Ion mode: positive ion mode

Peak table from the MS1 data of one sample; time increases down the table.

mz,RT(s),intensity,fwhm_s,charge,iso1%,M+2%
159.974,565,1.1e1,11,-,-,-
101.010,565,4.1e0,5,-,-,-
102.127,565,7.1e0,2,-,-,-
149.025,565,4.1e0,4,-,-,-
112.522,566,1.2e1,3,-,-,-
113.022,566,1.1e1,4,-,-,-
107.070,566,5.1e0,9,-,-,-
213.889,566,4.1e0,6,-,-,-
306.892,567,3.0e0,5,-,-,-
128.955,567,3.6e1,14,-,-,-
115.970,567,2.1e1,6,-,-,-
186.967,568,3.5e1,8,-,-,-
110.980,568,5.1e0,5,-,-,-
137.988,568,5.1e0,8,-,-,-
130.970,569,3.2e1,16,-,-,-
184.987,569,1.7e1,4,-,-,-
158.008,569,7.5e0,4,-,-,-
306.892,569,3.0e0,5,-,-,-
185.991,569,1.0e1,6,-,-,-
110.524,569,6.1e0,5,-,-,-
117.958,570,6.4e0,5,-,-,-
171.155,570,3.2e0,4,-,-,-
155.000,571,3.4e1,17,-,-,-
137.992,571,4.1e0,3,-,-,-
141.001,572,1.0e1,7,-,-,-
153.989,572,7.1e0,7,-,-,-
149.957,572,6.1e0,3,-,-,-
110.020,574,2.9e1,5,-,-,-
111.522,574,1.8e1,13,-,-,-
155.002,575,2.9e1,5,-,-,-
137.965,575,3.2e0,4,-,-,-
158.008,575,1.2e1,6,-,-,-
112.958,576,1.0e1,6,-,-,-
142.962,576,8.2e0,5,-,-,-
184.992,576,1.4e1,7,-,-,-
128.957,577,3.5e1,4,-,-,-
115.969,577,2.0e1,5,-,-,-
113.020,577,1.3e1,8,-,-,-
101.071,577,5.1e0,4,-,-,-
145.934,578,9.6e0,7,-,-,-
117.964,578,8.1e0,7,-,-,-
100.013,578,8.1e0,9,-,-,-
101.010,578,4.1e0,5,-,-,-
115.971,579,1.2e1,4,-,-,-
329.009,579,4.1e0,4,-,-,-
102.034,579,4.1e0,6,-,-,-
128.952,580,4.3e1,4,-,-,-
143.963,580,1.5e1,7,-,-,-
153.132,581,4.1e0,5,-,-,-
102.037,581,5.1e0,3,-,-,-
186.967,582,3.2e1,8,-,-,-
112.962,582,9.6e0,5,-,-,-
185.985,582,1.1e1,13,-,-,-
127.965,582,5.1e0,6,-,-,-
158.000,583,9.1e0,7,-,-,-
170.978,583,4.1e0,5,-,-,-
110.022,583,2.9e1,15,-,-,-
201.011,584,2.2e1,8,-,-,-
182.992,584,2.6e1,5,-,-,-
111.986,584,1.6e1,6,-,-,-
128.956,586,3.0e1,6,-,-,-
111.525,586,1.7e1,5,-,-,-
102.093,586,1.6e1,4,-,-,-
184.985,586,1.5e1,4,-,-,-
100.510,587,2.6e1,17,-,-,-
142.959,587,9.1e0,4,-,-,-
156.986,587,7.1e0,4,-,-,-
366.384,587,5.1e0,5,-,-,-
169.978,588,1.7e1,4,-,-,-
102.136,588,4.1e0,3,-,-,-
236.939,588,3.0e0,3,-,-,-
100.018,588,5.1e0,5,-,-,-
101.508,589,4.1e0,4,-,-,-
128.959,590,3.0e1,8,-,-,-
100.013,590,8.9e0,9,-,-,-
417.246,591,7.1e0,6,-,-,-
117.968,592,1.3e1,4,-,-,-
112.966,592,1.0e1,8,-,-,-
130.012,592,6.1e0,6,-,-,-
102.132,592,4.8e0,3,-,-,-
115.966,594,1.5e1,7,-,-,-
111.521,594,1.6e1,9,-,-,-
258.897,594,9.1e0,4,-,-,-
114.975,595,9.5e0,4,-,-,-
242.891,595,7.1e0,3,-,-,-
182.986,595,2.2e1,8,-,-,-
184.990,595,1.7e1,13,-,-,-
113.020,595,1.1e1,8,-,-,-
117.961,595,8.1e0,4,-,-,-
102.137,595,4.1e0,3,-,-,-
100.512,596,2.6e1,10,-,-,-
102.093,596,1.4e1,5,-,-,-
139.987,596,2.1e1,3,-,-,-
415.220,597,1.8e1,3,-,-,-
446.268,597,8.1e0,3,-,-,-
111.988,598,1.4e1,3,-,-,-
153.987,598,5.1e0,3,-,-,-
110.018,599,2.2e1,3,-,-,-
114.981,599,5.1e0,4,-,-,-
243.901,599,5.1e0,6,-,-,-
